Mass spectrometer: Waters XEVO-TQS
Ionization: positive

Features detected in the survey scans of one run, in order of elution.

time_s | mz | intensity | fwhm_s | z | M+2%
135 | 122.791 | 1.3e7 | 18 | - | -
135 | 122.665 | 1.2e7 | 14 | - | -
135 | 153.427 | 1.2e7 | 16 | - | -
135 | 96.504 | 1.0e7 | 24 | - | -
135 | 172.274 | 1.0e7 | 12 | - | -
135 | 172.211 | 9.8e6 | 12 | - | -
135 | 171.644 | 8.7e6 | 14 | - | -
135 | 258.691 | 8.4e6 | 62 | - | -
135 | 135.083 | 8.3e6 | 14 | - | -
135 | 122.539 | 7.8e6 | 12 | - | -
135 | 167.231 | 7.5e6 | 14 | - | -
135 | 172.526 | 7.4e6 | 70 | - | -
135 | 171.707 | 7.4e6 | 12 | - | -
135 | 134.957 | 7.1e6 | 14 | - | -
135 | 123.421 | 6.9e6 | 12 | - | -
135 | 107.284 | 6.8e6 | 8 | - | -
135 | 106.780 | 6.5e6 | 10 | - | -
135 | 115.479 | 5.9e6 | 18 | - | -
137 | 177.695 | 4.8e7 | 20 | - | -
137 | 178.388 | 4.3e7 | 20 | - | -
137 | 114.974 | 3.8e7 | 32 | - | -
137 | 115.100 | 3.7e7 | 32 | - | -
137 | 133.129 | 3.3e7 | 108 | - | -
137 | 133.003 | 3.3e7 | 114 | - | -
137 | 115.290 | 3.2e7 | 54 | - | -
137 | 132.877 | 3.2e7 | 112 | - | -
137 | 132.751 | 3.1e7 | 110 | - | -
137 | 133.255 | 3.1e7 | 112 | - | -
137 | 133.192 | 3.0e7 | 146 | - | -
137 | 114.722 | 2.9e7 | 40 | - | -
137 | 114.659 | 2.9e7 | 42 | - | -
137 | 160.234 | 2.8e7 | 20 | - | -
137 | 97.198 | 2.7e7 | 24 | - | -
137 | 97.009 | 2.6e7 | 26 | - | -
137 | 114.596 | 2.5e7 | 32 | - | -
137 | 160.171 | 2.5e7 | 20 | - | -
137 | 160.108 | 2.5e7 | 20 | - | -
137 | 159.856 | 2.4e7 | 20 | - | -
137 | 96.756 | 2.4e7 | 28 | - | -
137 | 159.793 | 2.4e7 | 18 | - | -
137 | 97.072 | 2.4e7 | 30 | - | -
137 | 152.985 | 2.4e7 | 18 | 2 | -
137 | 159.667 | 2.4e7 | 18 | - | -
137 | 96.819 | 2.3e7 | 28 | - | -
137 | 152.796 | 2.3e7 | 16 | - | -
137 | 133.381 | 2.3e7 | 110 | - | -
137 | 153.111 | 2.2e7 | 16 | - | -
137 | 153.237 | 2.1e7 | 18 | - | -
137 | 152.670 | 2.1e7 | 18 | - | -
137 | 152.733 | 2.0e7 | 16 | - | -
137 | 113.966 | 2.0e7 | 28 | - | -
137 | 97.324 | 2.0e7 | 26 | - | -
137 | 114.281 | 2.0e7 | 26 | - | -
137 | 96.693 | 2.0e7 | 26 | - | -
137 | 113.777 | 2.0e7 | 28 | - | -
137 | 153.364 | 1.9e7 | 16 | - | -
137 | 96.630 | 1.9e7 | 26 | - | -
137 | 115.416 | 1.6e7 | 26 | - | -
137 | 123.106 | 1.5e7 | 16 | - | -
137 | 84.779 | 1.5e7 | 154 | - | -
137 | 160.423 | 1.5e7 | 18 | - | -
137 | 122.917 | 1.4e7 | 16 | - | -
137 | 152.544 | 1.3e7 | 20 | - | -
137 | 114.407 | 1.2e7 | 30 | - | -
137 | 123.358 | 1.1e7 | 14 | - | -
137 | 122.602 | 1.1e7 | 14 | - | -
137 | 85.346 | 1.1e7 | 114 | - | -
137 | 172.148 | 1.0e7 | 14 | - | -
137 | 156.074 | 9.7e6 | 64 | - | -
137 | 259.069 | 9.7e6 | 66 | - | -
137 | 258.880 | 9.4e6 | 64 | - | -
137 | 113.525 | 9.3e6 | 30 | - | -
137 | 172.085 | 9.2e6 | 14 | - | -
137 | 195.092 | 9.0e6 | 18 | - | -
137 | 195.029 | 8.8e6 | 14 | - | -
137 | 195.218 | 8.0e6 | 18 | - | -
137 | 135.209 | 7.8e6 | 12 | - | -
137 | 195.281 | 7.8e6 | 18 | - | -
137 | 134.894 | 7.6e6 | 14 | - | -
137 | 156.326 | 7.6e6 | 44 | - | -
137 | 107.095 | 7.6e6 | 16 | - | -
137 | 107.032 | 7.3e6 | 16 | - | -
137 | 107.158 | 7.2e6 | 12 | - | -
137 | 194.714 | 7.1e6 | 12 | - | -
137 | 134.831 | 7.1e6 | 16 | - | -
137 | 133.507 | 6.9e6 | 24 | - | -
137 | 194.777 | 6.8e6 | 18 | - | -
137 | 135.146 | 6.8e6 | 16 | - | -
137 | 194.651 | 6.7e6 | 8 | - | -
137 | 96.126 | 6.5e6 | 22 | - | -
137 | 216.019 | 6.2e6 | 10 | - | -
139 | 177.632 | 4.9e7 | 18 | - | -
139 | 177.569 | 4.0e7 | 20 | - | -
139 | 115.164 | 3.7e7 | 34 | - | -
139 | 115.227 | 3.7e7 | 34 | - | -
139 | 114.848 | 3.5e7 | 38 | - | -
139 | 133.066 | 3.5e7 | 110 | - | -
139 | 114.911 | 3.4e7 | 40 | - | -
139 | 132.814 | 3.3e7 | 110 | - | -
139 | 114.785 | 3.3e7 | 84 | - | -
